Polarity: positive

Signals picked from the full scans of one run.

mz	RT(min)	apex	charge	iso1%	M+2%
558.193	3.87	1.1e2	-	-	-
423.084	3.87	9.0e1	-	-	-
1010.070	3.87	8.6e1	-	-	-
383.123	3.87	6.7e1	-	-	-
269.062	3.87	6.0e1	-	-	-
531.990	3.87	5.1e1	-	-	-
461.195	3.87	4.3e1	-	-	-
505.181	3.87	4.3e1	-	-	-
381.113	3.88	5.5e1	-	-	-
536.994	3.88	4.4e1	-	-	-
177.079	3.89	6.9e1	-	-	-
443.136	3.91	9.9e1	-	-	-
227.165	3.91	7.4e1	-	-	-
428.177	3.91	4.9e1	-	-	-
167.145	3.91	4.6e1	-	-	-
174.098	3.91	3.9e1	-	-	-
795.240	3.97	9.9e1	-	-	-
790.283	3.97	9.5e1	-	-	-
797.229	3.97	7.9e1	-	-	-
449.111	3.97	7.0e1	-	-	-
432.190	3.97	4.1e1	-	-	-
418.176	3.97	1.3e2	-	-	-
409.118	3.97	1.1e2	1	26	-
826.172	3.97	6.7e1	-	-	-
369.120	3.98	1.1e2	-	-	-
341.139	3.98	1.0e2	1	26	-
338.011	3.98	9.9e1	-	-	-
175.041	3.98	6.0e1	-	-	-
309.062	3.98	4.4e1	-	-	-
700.287	3.99	9.7e1	-	-	-
1257.362	4.00	1.2e2	1	73	-
163.113	4.00	4.3e1	-	-	-
443.137	4.01	1.2e2	-	-	-
441.122	4.01	8.6e1	-	-	-
371.206	4.01	8.4e1	-	-	-
225.148	4.01	7.9e1	-	-	-
189.129	4.01	7.2e1	-	-	-
149.099	4.01	6.9e1	-	-	-
161.134	4.01	4.9e1	-	-	-
154.992	4.01	4.1e1	-	-	-
